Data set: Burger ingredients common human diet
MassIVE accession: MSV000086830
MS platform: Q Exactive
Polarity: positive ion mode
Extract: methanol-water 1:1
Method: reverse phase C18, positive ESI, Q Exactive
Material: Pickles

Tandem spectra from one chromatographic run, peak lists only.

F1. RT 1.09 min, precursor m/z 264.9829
strong (>30%): 135.0030 207.0242
medium (5-30%): 146.9966 165.0072 174.9914 191.0229 193.0022 237.0284
weak (<5%): 162.0219 173.0123

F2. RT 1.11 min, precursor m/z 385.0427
strong (>30%): 222.9987 240.9998 259.0102 313.0208
medium (5-30%): 70.0656 168.9783 186.9894 207.0244 277.0214 331.0305

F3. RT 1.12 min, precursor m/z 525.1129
strong (>30%): 191.0227 219.0178 237.0283 291.0388
medium (5-30%): 173.0121 217.0382 255.0388 263.0440 309.0495 363.0600

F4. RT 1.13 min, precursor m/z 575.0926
strong (>30%): 135.0030 207.0242
medium (5-30%): 319.0378 391.0590

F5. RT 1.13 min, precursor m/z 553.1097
strong (>30%): 135.0030 207.0242
medium (5-30%): 319.0379 391.0590
weak (<5%): 265.0147

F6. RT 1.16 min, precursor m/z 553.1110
strong (>30%): 135.0030 207.0242
medium (5-30%): 265.0149 319.0380 391.0587

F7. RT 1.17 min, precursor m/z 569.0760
strong (>30%): 280.9925 335.0016
medium (5-30%): 135.0030 207.0239 222.9987 259.0114 262.9816 353.0146 407.0246 497.0567

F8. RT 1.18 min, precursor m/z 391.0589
strong (>30%): 135.0030 207.0242
medium (5-30%): 319.0380
weak (<5%): 391.0594

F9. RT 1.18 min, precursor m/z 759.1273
strong (>30%): 207.0242 391.0595
medium (5-30%): 135.0029 319.0376
weak (<5%): 287.0096 428.8384

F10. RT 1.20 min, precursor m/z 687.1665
strong (>30%): 219.0180 237.0282 291.0388 363.0602
medium (5-30%): 173.0127 191.0228 207.0252 217.0385 263.0446 309.0495

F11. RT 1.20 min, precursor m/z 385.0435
strong (>30%): 222.9981 240.9999 259.0104 313.0212
medium (5-30%): 70.0658 150.9772 168.9790 331.0321 385.0443
weak (<5%): 312.9851

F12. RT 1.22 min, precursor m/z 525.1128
strong (>30%): 191.0228 219.0177 237.0284 291.0390
medium (5-30%): 173.0123 217.0387 255.0392 263.0440 309.0495 363.0603

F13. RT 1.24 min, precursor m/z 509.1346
strong (>30%): 175.0455 203.0402 221.0508 247.0663 275.0616 293.0720
medium (5-30%): 135.0033 193.0561 207.0240 347.0844

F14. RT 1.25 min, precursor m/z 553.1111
strong (>30%): 135.0030 207.0242
medium (5-30%): 319.0383 391.0585
weak (<5%): 265.0145

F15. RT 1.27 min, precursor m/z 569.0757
strong (>30%): 262.9823 280.9923 335.0028 353.0133
medium (5-30%): 135.0029 207.0246 222.9980 407.0247 425.0346 497.0575

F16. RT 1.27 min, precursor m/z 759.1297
strong (>30%): 135.0031 207.0242 391.0588
medium (5-30%): 319.0392
weak (<5%): 53.0737 511.0973

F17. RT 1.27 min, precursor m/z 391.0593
strong (>30%): 135.0029 207.0241
medium (5-30%): 319.0379
weak (<5%): 391.0594

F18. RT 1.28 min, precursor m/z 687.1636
strong (>30%): 219.0182 237.0283 291.0391 309.0496 363.0600
medium (5-30%): 165.0070 173.0121 191.0234 217.0387 263.0442

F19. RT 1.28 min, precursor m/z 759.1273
strong (>30%): 207.0242 391.0591
medium (5-30%): 135.0029 319.0389
weak (<5%): 111.0098 585.8804 635.8724 705.3067

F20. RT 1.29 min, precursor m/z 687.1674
strong (>30%): 191.0228 219.0181 237.0286 291.0392 309.0500 363.0604
medium (5-30%): 173.0120 217.0387 245.0341 263.0439

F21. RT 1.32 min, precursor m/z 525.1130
strong (>30%): 191.0228 219.0177 237.0284 291.0389
medium (5-30%): 173.0122 217.0384 255.0391 263.0441 309.0495 363.0602

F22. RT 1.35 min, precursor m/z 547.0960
strong (>30%): 241.0003 259.0102 313.0207 385.0424
medium (5-30%): 168.9788 277.0202 331.0311
weak (<5%): 193.9183 240.9791 459.4860

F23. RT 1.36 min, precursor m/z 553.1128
strong (>30%): 135.0030 207.0242
medium (5-30%): 319.0377 391.0587
weak (<5%): 265.0154

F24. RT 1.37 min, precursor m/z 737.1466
strong (>30%): 207.0241 391.0590
medium (5-30%): 135.0030 319.0364
weak (<5%): 146.0714 301.1451 323.2662 352.2974 369.1052 520.8179

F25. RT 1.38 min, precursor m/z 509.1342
strong (>30%): 175.0454 203.0402 221.0509 247.0666
medium (5-30%): 157.0343 193.0561 275.0615 293.0719 347.0830
weak (<5%): 185.0298

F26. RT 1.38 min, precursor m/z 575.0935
strong (>30%): 135.0030 207.0242
medium (5-30%): 319.0383 391.0590

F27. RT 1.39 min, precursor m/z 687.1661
strong (>30%): 219.0176 237.0284 291.0388 309.0495 363.0602
medium (5-30%): 173.0122 191.0227 217.0386 255.0382 263.0437

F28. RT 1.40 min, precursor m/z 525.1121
strong (>30%): 191.0228 219.0178 237.0284 291.0389
medium (5-30%): 173.0122 217.0386 255.0388 263.0441 309.0496 363.0602

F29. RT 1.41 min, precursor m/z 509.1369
strong (>30%): 175.0452 203.0400 221.0507 247.0664
medium (5-30%): 157.0346 185.0422 193.0560 275.0613 293.0717
weak (<5%): 347.0814

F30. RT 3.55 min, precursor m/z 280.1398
strong (>30%): 86.0966 87.1000
medium (5-30%): 135.0029 166.0863 167.0901 208.0274
weak (<5%): 70.0654 70.0737 120.0810 262.1439

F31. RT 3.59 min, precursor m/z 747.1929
strong (>30%): 207.0243 279.0455
medium (5-30%): 135.0030

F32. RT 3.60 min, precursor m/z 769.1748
strong (>30%): 207.0242 279.0455
medium (5-30%): 135.0026 279.0761 391.0591 463.0772 535.1026
weak (<5%): 265.0164 319.0359 465.1387

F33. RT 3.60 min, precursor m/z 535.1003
strong (>30%): 207.0242 279.0453
medium (5-30%): 135.0030 391.0612 463.0800
weak (<5%): 319.0385

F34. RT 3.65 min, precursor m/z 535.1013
strong (>30%): 135.0029 207.0242 279.0453
medium (5-30%): 391.0596 463.0804
weak (<5%): 86.0966 301.1265 319.0375 353.1763 535.1019

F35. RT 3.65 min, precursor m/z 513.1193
strong (>30%): 207.0242 279.0454
medium (5-30%): 135.0030

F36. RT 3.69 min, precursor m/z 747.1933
strong (>30%): 207.0242 279.0454
medium (5-30%): 135.0030

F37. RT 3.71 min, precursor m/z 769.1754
strong (>30%): 207.0242 279.0458
medium (5-30%): 108.0377 135.0035 255.0984 279.0761 391.0577 413.6932 463.0804 535.1008

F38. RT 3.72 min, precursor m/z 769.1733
strong (>30%): 207.0242 279.0454
medium (5-30%): 135.0027 309.3279 391.0580 463.0799 535.1019
weak (<5%): 119.8386

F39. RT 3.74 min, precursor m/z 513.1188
strong (>30%): 207.0242 279.0453
medium (5-30%): 120.0809 135.0029

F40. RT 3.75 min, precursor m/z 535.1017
strong (>30%): 207.0242 279.0453
medium (5-30%): 135.0030 391.0598 463.0808
weak (<5%): 301.1538 535.0961

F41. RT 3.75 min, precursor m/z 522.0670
strong (>30%): 233.9823 278.0086
medium (5-30%): 177.9921 205.9873 251.9930 306.0035 378.0249
weak (<5%): 217.9869 235.9987 262.0134

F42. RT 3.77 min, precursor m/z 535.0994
strong (>30%): 207.0242 279.0454
medium (5-30%): 135.0031 391.0602 463.0799
weak (<5%): 301.1538 319.0376 535.1031

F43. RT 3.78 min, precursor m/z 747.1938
strong (>30%): 207.0242 279.0454
medium (5-30%): 135.0029

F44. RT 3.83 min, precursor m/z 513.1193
strong (>30%): 207.0242 279.0454
medium (5-30%): 135.0030
weak (<5%): 120.0810

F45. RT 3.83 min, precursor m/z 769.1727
strong (>30%): 207.0243 279.0456
medium (5-30%): 135.0029 265.0154 301.0749 391.0585 463.0813 535.1005
weak (<5%): 470.8128 609.5699

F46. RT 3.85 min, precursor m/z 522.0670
strong (>30%): 233.9824 278.0086
medium (5-30%): 177.9930 205.9869 235.9987 251.9932 306.0033 378.0248
weak (<5%): 86.0966 217.9884

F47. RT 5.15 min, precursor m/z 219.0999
strong (>30%): 219.1003
medium (5-30%): 97.9029 99.9559 140.0965 147.1147 189.0913 193.9030 201.0915 201.1642

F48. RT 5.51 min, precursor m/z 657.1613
strong (>30%): 207.0242 279.0455 351.0667
medium (5-30%): 135.0031

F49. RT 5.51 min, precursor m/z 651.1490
strong (>30%): 263.0430 291.0391 345.0540
medium (5-30%): 173.0124 191.0230 217.0387 237.0296 273.0277 309.0508 363.0601

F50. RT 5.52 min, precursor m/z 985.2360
strong (>30%): 207.0242 279.0455 351.0663
weak (<5%): 135.0033 175.1214 216.9555 376.4030 463.0804 535.0999 607.1239

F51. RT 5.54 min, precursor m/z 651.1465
strong (>30%): 291.0391 345.0540
medium (5-30%): 173.0124 191.0230 217.0387 245.0342 263.0450 273.0297 309.0497 363.0616

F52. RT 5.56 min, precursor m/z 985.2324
strong (>30%): 207.0245 279.0455 351.0674
medium (5-30%): 135.0035 595.5165 836.2771 836.4238 880.3018
weak (<5%): 243.8650 773.3465

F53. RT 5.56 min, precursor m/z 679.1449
strong (>30%): 207.0243 279.0454 351.0666
medium (5-30%): 89.0599 135.0028 535.1028 541.9883 559.7966
weak (<5%): 140.8230 335.7409

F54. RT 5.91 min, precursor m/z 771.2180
strong (>30%): 147.0442 177.0549
medium (5-30%): 145.0289 283.0611 313.0711 321.0964 337.0721 367.0815 379.0803 397.0921

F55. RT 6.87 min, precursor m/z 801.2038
strong (>30%): 207.0241 279.0455 351.0667 423.0875
medium (5-30%): 135.0037 279.0760
weak (<5%): 91.8868 176.8423 194.0193 304.2981

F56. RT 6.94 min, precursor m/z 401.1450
strong (>30%): 145.0861 257.0635 401.1452
medium (5-30%): 73.0643 329.0851
weak (<5%): 55.0540 185.0415 311.1103

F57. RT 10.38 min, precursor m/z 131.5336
strong (>30%): 88.0044 97.0097
medium (5-30%): 78.9991 111.0203 115.9642
weak (<5%): 116.9721

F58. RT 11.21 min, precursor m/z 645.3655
strong (>30%): 351.1467 369.1580
medium (5-30%): 170.9944 174.9901 181.0526 185.0110 189.0060 199.0268 295.0850 309.0994

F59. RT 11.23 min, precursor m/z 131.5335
strong (>30%): 88.0044 97.0097
medium (5-30%): 78.9991 111.0203 115.9641
weak (<5%): 87.0043 113.9638 116.9720

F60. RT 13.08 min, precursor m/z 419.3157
strong (>30%): 71.0859 85.1014 149.0235
medium (5-30%): 57.0705

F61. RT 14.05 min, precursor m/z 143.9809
strong (>30%): 70.0129 79.0181
medium (5-30%): 56.9653 80.0161 88.0233 91.0279 102.9544 120.9650
weak (<5%): 61.0077 82.0226

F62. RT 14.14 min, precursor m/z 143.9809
strong (>30%): 70.0130 79.0181 88.0233
medium (5-30%): 56.9653 80.0161 91.0280 120.9650
weak (<5%): 61.0077 71.0109 82.0227
